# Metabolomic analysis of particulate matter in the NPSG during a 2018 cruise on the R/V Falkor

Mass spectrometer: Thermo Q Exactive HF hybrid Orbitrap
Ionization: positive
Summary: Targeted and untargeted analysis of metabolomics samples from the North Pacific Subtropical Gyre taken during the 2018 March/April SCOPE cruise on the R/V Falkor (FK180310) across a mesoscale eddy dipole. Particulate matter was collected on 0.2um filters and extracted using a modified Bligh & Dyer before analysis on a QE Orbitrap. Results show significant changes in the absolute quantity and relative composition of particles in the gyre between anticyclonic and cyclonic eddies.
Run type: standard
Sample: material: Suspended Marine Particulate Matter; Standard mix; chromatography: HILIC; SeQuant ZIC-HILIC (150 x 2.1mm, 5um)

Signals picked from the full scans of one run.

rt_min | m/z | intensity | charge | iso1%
18.50 | 121.966 | 1.6e5 | - | -
18.50 | 216.005 | 1.5e5 | - | -
18.50 | 454.961 | 5.2e4 | - | -
18.50 | 173.117 | 4.1e4 | - | -
18.50 | 111.067 | 3.7e4 | - | -
18.51 | 122.689 | 3.4e4 | - | -
18.53 | 136.076 | 3.9e4 | - | -
18.55 | 121.065 | 4.0e4 | - | -
18.55 | 137.984 | 3.5e4 | - | -
18.56 | 151.148 | 4.2e4 | - | -
18.56 | 502.915 | 3.8e4 | - | -
18.56 | 177.091 | 3.3e4 | - | -
18.58 | 84.045 | 3.9e4 | - | -
18.59 | 71.030 | 5.2e4 | - | -
18.61 | 106.038 | 3.5e4 | - | -
18.64 | 117.102 | 3.6e4 | - | -
18.65 | 160.097 | 4.6e4 | - | -
18.67 | 117.989 | 4.2e4 | - | -
18.67 | 267.159 | 3.8e4 | - | -
18.67 | 153.127 | 3.8e4 | - | -
18.67 | 137.060 | 3.3e4 | - | -
18.70 | 98.069 | 3.3e4 | - | -
18.76 | 122.968 | 4.6e4 | - | -
18.76 | 179.143 | 3.5e4 | - | -
18.80 | 192.954 | 3.4e4 | - | -
18.84 | 123.092 | 3.4e4 | - | -
18.85 | 159.016 | 2.0e5 | - | -
18.85 | 134.999 | 1.4e5 | - | -
18.85 | 123.964 | 8.4e4 | - | -
18.85 | 163.133 | 3.8e4 | - | -
18.85 | 603.894 | 3.3e4 | - | -
18.87 | 280.263 | 2.0e5 | - | -
18.87 | 336.326 | 1.0e5 | - | -
18.87 | 274.274 | 6.3e4 | - | -
18.87 | 289.984 | 4.7e4 | - | -
18.87 | 73.077 | 4.6e4 | - | -
18.87 | 96.081 | 3.9e4 | - | -
18.87 | 105.034 | 3.3e4 | - | -
18.88 | 499.952 | 3.5e4 | - | -
18.90 | 150.091 | 3.9e4 | - | -
18.90 | 119.126 | 3.7e4 | - | -
18.90 | 500.949 | 3.6e4 | - | -
18.90 | 143.067 | 3.6e4 | - | -
18.91 | 122.689 | 3.9e4 | - | -
18.91 | 243.016 | 3.5e4 | - | -
18.91 | 106.038 | 3.3e4 | - | -
18.91 | 123.394 | 3.3e4 | - | -
18.94 | 83.086 | 3.5e4 | - | -
18.94 | 169.134 | 3.3e4 | - | -
18.96 | 95.050 | 1.1e5 | - | -
18.96 | 103.087 | 9.7e4 | - | -
18.96 | 178.123 | 3.4e4 | - | -
18.97 | 123.092 | 3.3e4 | - | -
18.99 | 112.087 | 3.8e4 | - | -
19.00 | 91.030 | 3.3e4 | - | -
19.02 | 129.066 | 3.9e4 | - | -
19.05 | 276.181 | 3.3e4 | - | -
19.06 | 176.025 | 9.0e4 | - | -
19.06 | 83.050 | 3.3e4 | - | -
19.11 | 102.029 | 3.9e4 | - | -
19.14 | 95.050 | 1.3e5 | - | -
19.14 | 283.154 | 3.3e4 | - | -
19.16 | 179.143 | 3.3e4 | - | -
19.17 | 71.030 | 5.2e4 | - | -
19.17 | 167.071 | 4.1e4 | - | -
19.17 | 289.984 | 3.9e4 | - | -
19.17 | 301.165 | 3.5e4 | - | -
19.19 | 224.037 | 7.0e4 | - | -
19.20 | 73.077 | 4.2e4 | - | -
19.22 | 105.034 | 3.8e4 | - | -
19.22 | 172.153 | 3.8e4 | - | -
19.25 | 130.967 | 6.9e4 | - | -
19.25 | 185.154 | 4.0e4 | - | -
19.25 | 83.086 | 3.7e4 | - | -
19.28 | 125.020 | 1.4e5 | - | -
19.28 | 523.896 | 3.4e4 | - | -
19.34 | 165.064 | 5.6e4 | - | -
19.34 | 267.159 | 3.7e4 | - | -
19.35 | 168.102 | 3.3e4 | - | -
19.37 | 84.045 | 4.1e4 | - | -
19.37 | 90.055 | 3.3e4 | - | -
19.38 | 145.028 | 4.8e4 | - | -
19.38 | 276.181 | 3.5e4 | - | -
19.43 | 111.067 | 3.6e4 | - | -
19.45 | 144.031 | 4.0e4 | - | -
19.46 | 165.127 | 3.5e4 | - | -
19.49 | 336.326 | 3.8e4 | - | -
19.49 | 105.066 | 3.4e4 | - | -
19.51 | 122.969 | 3.3e4 | - | -
19.60 | 240.986 | 4.1e4 | - | -
19.64 | 348.202 | 3.7e4 | - | -
19.64 | 84.064 | 3.3e4 | - | -
19.66 | 122.969 | 5.1e4 | - | -
19.66 | 136.996 | 3.7e4 | - | -
19.71 | 253.965 | 4.8e4 | - | -
19.74 | 123.111 | 3.8e4 | - | -
19.77 | 289.958 | 3.3e4 | - | -
19.81 | 95.050 | 1.2e5 | - | -
19.84 | 124.025 | 4.9e4 | - | -
19.84 | 201.021 | 3.3e4 | - | -
